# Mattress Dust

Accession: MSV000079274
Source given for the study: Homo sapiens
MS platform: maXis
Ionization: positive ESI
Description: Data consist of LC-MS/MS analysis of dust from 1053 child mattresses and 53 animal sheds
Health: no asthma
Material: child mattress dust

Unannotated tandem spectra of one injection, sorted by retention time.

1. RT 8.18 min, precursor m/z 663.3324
strong (>30%): 663.3324
medium (5-30%): 543.3754
weak (<5%): 561.4042

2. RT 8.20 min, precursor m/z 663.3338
strong (>30%): 663.3342
medium (5-30%): 543.3816
weak (<5%): 544.3816 563.3958 561.3983

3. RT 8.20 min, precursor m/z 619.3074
strong (>30%): 619.3076
medium (5-30%): 499.3582
weak (<5%): 500.3614 213.2190 133.0845 539.3531 142.9367 177.1095 617.3712

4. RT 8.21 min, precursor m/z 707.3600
strong (>30%): 707.3589
weak (<5%): 607.4252 605.4229 606.4203 587.4138

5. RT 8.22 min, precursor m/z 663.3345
strong (>30%): 663.3354
weak (<5%): 543.3830 133.0856 177.1089 564.4012

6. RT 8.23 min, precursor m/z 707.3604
strong (>30%): 707.3599
medium (5-30%): 607.4295
weak (<5%): 587.4045 605.4197 588.4093 606.4240 177.1147 184.0724 133.0854 101.0629

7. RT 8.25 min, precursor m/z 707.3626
strong (>30%): 707.3607
medium (5-30%): 587.4164
weak (<5%): 607.4272 605.4161 606.4323 588.4077

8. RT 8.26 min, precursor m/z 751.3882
strong (>30%): 751.3882
medium (5-30%): 649.4488 650.4540 651.4542
weak (<5%): 652.4454

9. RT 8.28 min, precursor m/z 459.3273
strong (>30%): 459.3267

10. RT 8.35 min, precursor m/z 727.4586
strong (>30%): 727.4567
weak (<5%): 649.4489

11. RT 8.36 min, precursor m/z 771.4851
strong (>30%): 771.4836

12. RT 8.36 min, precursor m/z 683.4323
strong (>30%): 683.4323
weak (<5%): 605.4141

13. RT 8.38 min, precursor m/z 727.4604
strong (>30%): 727.4609

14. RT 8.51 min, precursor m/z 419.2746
strong (>30%): 419.2739
medium (5-30%): 297.2751 298.2783 293.1324 333.1624
weak (<5%): 299.2801 171.0631 294.1425

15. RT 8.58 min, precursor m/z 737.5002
strong (>30%): 737.4985
weak (<5%): 147.1024

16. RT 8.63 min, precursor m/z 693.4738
strong (>30%): 693.4739

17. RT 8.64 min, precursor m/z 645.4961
strong (>30%): 177.1104 133.0851 627.4644
medium (5-30%): 169.1931 257.2439 214.2176 117.0915 459.2799 221.1370 645.5029 258.2518 135.1014 219.1227 583.4329 301.2677 302.2726 415.2405 265.1592

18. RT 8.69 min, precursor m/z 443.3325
strong (>30%): 443.3310
medium (5-30%): 323.2931 324.2940 340.3530 185.0867 384.3764 284.2602

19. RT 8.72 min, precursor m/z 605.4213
strong (>30%): 605.4207
weak (<5%): 587.4152

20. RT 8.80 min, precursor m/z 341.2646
strong (>30%): 341.2633
weak (<5%): 283.2578

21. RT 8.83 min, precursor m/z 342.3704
strong (>30%): 342.3704
weak (<5%): 298.3438

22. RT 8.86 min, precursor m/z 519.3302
strong (>30%): 519.3279 517.3687
medium (5-30%): 177.1122 166.0882 359.2054 162.9858 144.0744 421.2393
weak (<5%): 133.0827 178.9838 419.2287

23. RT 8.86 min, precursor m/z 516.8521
strong (>30%): 133.0839 311.2909 333.1871 177.1114 430.3822 144.0768 375.2156 166.0886

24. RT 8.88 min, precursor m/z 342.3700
strong (>30%): 342.3702
weak (<5%): 298.3475

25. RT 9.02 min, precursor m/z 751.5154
strong (>30%): 751.5149
weak (<5%): 177.1095

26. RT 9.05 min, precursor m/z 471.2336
strong (>30%): 471.2331
medium (5-30%): 142.9395 391.2715 284.2621
weak (<5%): 283.2641

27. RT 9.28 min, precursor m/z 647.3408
strong (>30%): 647.3393
weak (<5%): 527.3900 567.3809

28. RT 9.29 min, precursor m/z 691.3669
strong (>30%): 691.3671
weak (<5%): 133.0843 571.4052

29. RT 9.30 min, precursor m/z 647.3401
strong (>30%): 647.3409
medium (5-30%): 527.3932

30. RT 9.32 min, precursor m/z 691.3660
strong (>30%): 691.3649
weak (<5%): 571.4141

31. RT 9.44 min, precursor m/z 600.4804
strong (>30%): 311.2908 215.1246 600.4809 312.2945
medium (5-30%): 216.1273
weak (<5%): 313.2978

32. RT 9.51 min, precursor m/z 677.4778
strong (>30%): 677.4793
weak (<5%): 133.0832

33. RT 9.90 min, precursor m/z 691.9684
strong (>30%): 133.0847 144.0725 166.0888 175.0927 311.2878 333.1822 188.1012
medium (5-30%): 377.2180 177.1125 221.1369 232.1227 471.3323 419.2207

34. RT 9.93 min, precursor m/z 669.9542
strong (>30%): 133.0838 177.1119 144.0731 166.0868 265.1595 311.2944 210.1101 421.2501 485.3397 377.2115
medium (5-30%): 333.1753 188.0984

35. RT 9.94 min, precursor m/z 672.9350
strong (>30%): 672.9338
medium (5-30%): 311.2926 144.0760 166.0857 210.1132 133.0865 421.2336 377.2118 333.1860 178.1103
weak (<5%): 221.1388

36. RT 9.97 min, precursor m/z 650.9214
strong (>30%): 650.9197
medium (5-30%): 648.4743 647.4663 144.0742 133.0836
weak (<5%): 333.1805

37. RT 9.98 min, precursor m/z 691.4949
strong (>30%): 691.4940

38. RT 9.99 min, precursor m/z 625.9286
strong (>30%): 133.0869 144.0748 177.1118 377.2076 166.0890 102.0630
medium (5-30%): 471.3287 221.1329 188.1003 289.1550 421.2373 419.2244 378.2152 199.0929 333.1857

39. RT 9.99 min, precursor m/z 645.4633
strong (>30%): 177.1101 133.0863 311.2914
medium (5-30%): 188.1029 221.1347 415.2547 327.1932 312.2970

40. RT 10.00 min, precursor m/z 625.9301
strong (>30%): 177.1110 133.0848 144.0752 311.2894 331.1672 166.0905 525.2936
medium (5-30%): 333.1845 509.3004 283.2596

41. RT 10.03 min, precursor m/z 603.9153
strong (>30%): 133.0840 144.0746 177.1103 333.1865 166.0877 377.2113 210.1138
medium (5-30%): 188.0976 221.1351 570.3268 421.2380 287.1413 569.3159

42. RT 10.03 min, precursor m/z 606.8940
strong (>30%): 604.4448 606.8947 603.4402
medium (5-30%): 144.0790 377.2108 188.1017 166.0912 133.0868 177.1115
weak (<5%): 199.0920 283.2564 221.1301

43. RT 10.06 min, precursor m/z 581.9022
strong (>30%): 177.1092 283.2589 166.0879 133.0870 221.1384 333.1861 144.0745 311.2921 210.1144 569.3099
medium (5-30%): 102.0689 570.3129 435.2326 368.3497 377.2112 375.1977 199.1304 499.3602

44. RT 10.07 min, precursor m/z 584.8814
strong (>30%): 584.8806
medium (5-30%): 311.2902 283.2608 166.0880 144.0748 177.1088 133.0815 199.1294

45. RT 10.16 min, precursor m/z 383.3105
strong (>30%): 383.3092
medium (5-30%): 368.3859 212.2349 338.3705 213.2431

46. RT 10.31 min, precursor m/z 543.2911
strong (>30%): 543.2889
medium (5-30%): 423.3382 463.3390 142.9360

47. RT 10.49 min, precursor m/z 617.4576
strong (>30%): 617.4581

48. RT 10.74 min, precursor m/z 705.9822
strong (>30%): 133.0834 177.1085 144.0761 175.0949 377.2071
medium (5-30%): 210.1116 457.3070 166.0857

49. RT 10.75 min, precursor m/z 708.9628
strong (>30%): 708.9615
medium (5-30%): 133.0828 166.0895 377.2084 177.1087 144.0765
weak (<5%): 232.1250

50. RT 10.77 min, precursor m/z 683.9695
strong (>30%): 144.0734 166.0866 133.0868 177.1071 333.1902 188.0994 178.1157 377.2099 232.1245 221.1346 124.0779 471.3243 657.3630 463.2490
medium (5-30%): 199.1230 243.1151 314.2350

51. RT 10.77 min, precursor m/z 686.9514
strong (>30%): 686.9497
medium (5-30%): 144.0752 166.0879 177.1099 133.0840
weak (<5%): 375.2147 421.2339 377.2051

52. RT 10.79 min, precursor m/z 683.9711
strong (>30%): 166.0883 133.0863 177.1104 144.0756 117.0897 188.0995 683.9708 210.1144 221.1381 465.2562

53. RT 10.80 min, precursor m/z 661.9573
strong (>30%): 133.0854 177.1091 144.0753 377.2080 334.1912 221.1404 188.0996

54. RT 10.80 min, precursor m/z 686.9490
strong (>30%): 686.9494
medium (5-30%): 177.1094 166.0863 377.2056 333.1867 144.0737

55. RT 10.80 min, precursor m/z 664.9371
strong (>30%): 664.9402
medium (5-30%): 177.1110 166.0873 188.0995 144.0773
weak (<5%): 377.2147 513.3657 178.1143 375.1770

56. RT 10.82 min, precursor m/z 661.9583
strong (>30%): 177.1112 166.0884 133.0863 144.0753 102.0672 188.1016 659.4749 421.2367 422.2476 419.2232 333.1853 155.0957 469.3344
medium (5-30%): 221.1390 331.1722 515.3407 183.2022 529.3670

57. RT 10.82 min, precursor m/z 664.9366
strong (>30%): 664.9383
medium (5-30%): 133.0833 177.1100 144.0761
weak (<5%): 188.0982 421.2409

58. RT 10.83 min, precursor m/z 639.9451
strong (>30%): 133.0856 177.1107 333.1846 221.1356 144.0760 166.0880
medium (5-30%): 377.2133 188.0982

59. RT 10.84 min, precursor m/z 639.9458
strong (>30%): 133.0855 144.0738 177.1103 210.1144 166.0859 377.2125 188.1017
medium (5-30%): 421.2386 333.1853 419.2170 134.0872 529.3596 513.3683 463.2453 221.1383 441.3044 289.1574 232.1308

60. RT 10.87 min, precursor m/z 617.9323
strong (>30%): 177.1096 133.0865 333.1848 615.4401 166.0882 144.0764 210.1129
medium (5-30%): 375.1926 613.3411 377.2120 513.3755 188.0997 463.2495 221.1367 102.0673 124.0767 134.0890 421.2390

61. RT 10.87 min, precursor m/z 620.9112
strong (>30%): 620.9105
medium (5-30%): 144.0751 177.1119 133.0862
weak (<5%): 377.2157 188.1011 333.1855 166.0889 221.1428 419.2234 375.2067 210.1158 613.3450 199.1006

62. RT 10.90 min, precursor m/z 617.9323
strong (>30%): 177.1102 144.0750 133.0845 166.0864 615.4427 421.2345 333.1817 221.1385 377.2184

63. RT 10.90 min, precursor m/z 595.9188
strong (>30%): 133.0852 144.0762 177.1095 166.0880
medium (5-30%): 188.1046 210.1161 421.2383 499.3566 377.2214 441.3195 551.3008 309.1925 569.3135 102.0658

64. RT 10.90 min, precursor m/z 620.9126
strong (>30%): 620.9095
medium (5-30%): 177.1151 166.0876 133.0846

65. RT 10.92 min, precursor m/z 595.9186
strong (>30%): 133.0849 177.1091 333.1814 144.0757 134.0897 221.1411
medium (5-30%): 166.0871 188.1002 569.3010 421.2413 377.2115 485.3458 117.0922

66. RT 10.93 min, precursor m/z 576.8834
strong (>30%): 576.8834
medium (5-30%): 377.2078 177.1121 166.0880

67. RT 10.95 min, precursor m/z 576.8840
strong (>30%): 576.8849
medium (5-30%): 144.0767 377.2145 133.0875 569.3036

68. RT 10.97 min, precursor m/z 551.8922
strong (>30%): 133.0856 177.1108 188.1009 144.0758 166.0866 377.2144
medium (5-30%): 333.1884 221.1307 421.2388 134.0872 526.2958 261.1263

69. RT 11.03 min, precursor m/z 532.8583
strong (>30%): 532.8586
medium (5-30%): 133.0827 188.0977 377.2084 144.0726

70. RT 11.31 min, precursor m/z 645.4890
strong (>30%): 645.4883

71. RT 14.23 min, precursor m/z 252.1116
strong (>30%): 176.1408 252.1114 134.0944
medium (5-30%): 146.0931 133.0880 160.1099 177.1442 158.0944 148.1115 143.0694 194.0677 184.0488 145.0867 120.0795 144.0798 130.0644 131.0717 162.0881

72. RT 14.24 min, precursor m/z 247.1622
strong (>30%): 124.0864 148.0854
medium (5-30%): 165.1117 107.0607 189.1088
weak (<5%): 125.0887 149.0883
